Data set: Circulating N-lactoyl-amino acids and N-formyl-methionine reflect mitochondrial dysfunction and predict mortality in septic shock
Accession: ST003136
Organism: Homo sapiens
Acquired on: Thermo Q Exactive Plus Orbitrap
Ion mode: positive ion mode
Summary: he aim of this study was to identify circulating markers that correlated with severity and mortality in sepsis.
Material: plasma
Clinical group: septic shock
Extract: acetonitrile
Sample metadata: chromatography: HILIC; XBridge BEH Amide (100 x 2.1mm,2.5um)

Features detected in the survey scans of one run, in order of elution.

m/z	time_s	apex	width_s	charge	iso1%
97.076	84	9.1e5	6	-	-
88.076	86	1.4e6	6	-	-
80.050	86	6.4e5	6	-	-
90.091	86	6.3e5	7	-	-
72.081	86	3.7e5	5	-	-
297.242	87	1.5e6	3	-	-
279.232	87	1.4e6	3	-	-
146.980	87	1.3e6	3	-	-
295.227	87	1.1e6	3	-	-
281.248	87	1.0e6	3	-	-
265.049	87	7.5e5	3	-	-
299.258	87	5.5e5	3	-	-
110.060	87	5.4e5	9	-	-
142.123	87	5.3e5	5	-	-
896.770	87	4.9e5	3	-	-
284.116	87	3.2e5	5	-	-
118.065	87	3.0e5	6	-	-
153.091	87	1.1e5	5	-	-
81.070	88	1.3e6	5	-	-
585.269	88	1.2e6	5	-	-
252.029	88	1.1e6	5	-	-
198.128	88	8.9e5	3	-	-
273.054	88	7.9e5	3	-	-
581.239	88	7.1e5	5	-	-
227.164	88	6.8e5	3	-	-
140.107	88	5.0e5	5	-	-
91.054	88	3.9e5	5	-	-
130.086	88	3.4e5	3	-	-
283.108	88	3.2e5	5	-	-
155.107	88	2.7e5	6	-	-
183.102	88	2.5e5	5	-	-
209.154	88	2.4e5	6	-	-
108.044	88	2.0e5	7	-	-
128.107	88	1.9e5	3	-	-
89.729	89	1.4e6	5	-	-
790.575	89	1.4e6	5	1	39
182.081	89	1.4e6	8	-	-
804.554	89	1.3e6	6	1	49
89.952	89	1.2e6	5	-	-
820.620	89	1.1e6	5	1	61
820.584	89	1.0e6	6	1	53
378.112	89	8.3e5	6	-	-
149.117	89	7.9e5	6	-	-
363.216	89	7.6e5	5	-	-
92.732	89	7.0e5	5	-	-
830.567	89	4.6e5	5	-	-
85.173	89	3.5e5	3	-	-
90.288	89	3.4e5	3	-	-
92.843	89	3.4e5	3	-	-
89.727	89	2.5e5	7	-	-
86.096	89	2.1e5	7	-	-
98.983	89	1.3e5	8	-	-
122.096	89	1.2e5	7	-	-
84.619	90	9.6e5	3	-	-
86.726	90	7.9e5	3	-	-
822.600	90	6.0e5	6	1	60
195.640	90	4.5e5	6	-	-
89.616	90	3.6e5	5	-	-
776.559	90	3.5e5	6	-	-
748.527	90	3.4e5	7	-	-
778.538	90	3.1e5	8	-	-
742.575	91	9.6e5	9	1	47
754.539	91	9.5e5	8	1	58
87.286	91	9.2e5	7	-	-
792.553	91	8.1e5	8	1	54
794.568	91	8.0e5	8	1	75
184.068	91	4.4e5	12	-	-
790.538	91	3.5e5	7	-	-
86.096	91	3.2e5	7	-	-
772.620	91	2.9e5	10	-	-
752.558	91	2.1e5	8	-	-
778.574	91	2.0e5	5	-	-
87.621	91	1.5e5	8	-	-
618.000	92	1.4e6	6	1	33
766.537	92	1.3e6	7	1	44
744.590	92	1.2e6	9	1	42
125.000	92	1.1e6	9	-	-
770.567	92	1.0e6	8	1	42
87.510	92	1.0e6	6	-	-
84.730	92	6.7e5	5	-	-
82.052	92	6.3e5	7	-	-
84.060	92	5.6e5	8	-	-
189.640	92	4.0e5	7	-	-
750.544	92	3.5e5	6	-	-
189.890	92	1.9e5	8	-	-
716.558	92	1.7e5	7	-	-
211.144	92	1.6e5	8	-	-
85.841	92	1.6e5	7	-	-
740.523	94	1.5e6	6	1	36
482.176	94	8.9e5	6	1	16
81.393	94	8.8e5	5	-	-
98.984	94	6.6e5	13	-	-
81.504	94	3.6e5	5	-	-
815.632	94	2.8e5	10	-	-
800.615	94	2.5e5	9	-	-
81.045	94	2.3e5	14	-	-
82.950	94	1.5e5	6	-	-
196.145	94	1.4e5	23	-	-
718.537	95	1.2e6	6	1	46
195.088	95	8.4e5	5	-	-
